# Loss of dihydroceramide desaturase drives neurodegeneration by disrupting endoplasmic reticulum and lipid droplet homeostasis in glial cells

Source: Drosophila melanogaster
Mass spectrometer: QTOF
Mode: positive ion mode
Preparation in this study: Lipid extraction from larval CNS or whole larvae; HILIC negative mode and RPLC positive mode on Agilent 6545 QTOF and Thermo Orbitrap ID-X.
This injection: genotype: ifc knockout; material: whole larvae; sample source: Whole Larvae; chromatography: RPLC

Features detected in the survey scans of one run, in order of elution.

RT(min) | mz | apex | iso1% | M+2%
14.55 | 1112.256 | 2.3e3 | 136 | -
14.55 | 371.739 | 1.8e3 | - | -
14.55 | 789.478 | 1.8e3 | - | -
14.55 | 1107.241 | 1.7e3 | 109 | -
14.55 | 783.495 | 1.4e3 | 87 | -
14.56 | 1101.260 | 2.9e3 | 134 | -
14.56 | 748.558 | 2.7e3 | - | -
14.56 | 772.498 | 2.4e3 | 54 | -
14.56 | 1434.504 | 2.1e3 | 91 | -
14.56 | 1109.749 | 1.6e3 | 83 | -
14.56 | 791.986 | 1.5e3 | 68 | -
14.56 | 1446.998 | 1.3e3 | - | -
14.57 | 1080.269 | 3.3e3 | - | -
14.57 | 757.488 | 1.8e3 | 52 | -
14.57 | 1146.249 | 1.7e3 | 126 | -
14.57 | 675.478 | 1.3e3 | - | -
14.58 | 1177.235 | 1.5e3 | 75 | -
14.59 | 745.486 | 4.1e3 | 34 | -
14.59 | 810.465 | 2.7e3 | - | -
14.59 | 824.472 | 2.4e3 | - | -
14.59 | 825.978 | 1.7e3 | 90 | -
14.59 | 946.433 | 1.7e3 | 65 | -
14.59 | 840.482 | 1.6e3 | - | -
14.59 | 847.457 | 1.5e3 | - | -
14.60 | 924.448 | 3.9e3 | 62 | -
14.60 | 834.626 | 2.5e3 | 32 | -
14.60 | 827.456 | 2.0e3 | - | -
14.60 | 878.452 | 1.6e3 | - | -
14.60 | 800.439 | 1.3e3 | - | -
14.60 | 913.439 | 1.2e3 | - | -
14.60 | 524.431 | 3.7e3 | 37 | -
14.60 | 674.476 | 2.7e3 | - | -
14.60 | 908.470 | 1.8e3 | 59 | -
14.61 | 764.579 | 2.9e3 | 25 | -
14.61 | 836.469 | 1.3e3 | - | -
14.61 | 587.503 | 1.3e3 | - | -
14.62 | 833.623 | 4.4e3 | - | -
14.62 | 914.494 | 2.6e3 | 50 | -
14.62 | 756.551 | 2.3e3 | 45 | -
14.62 | 930.467 | 2.0e3 | - | -
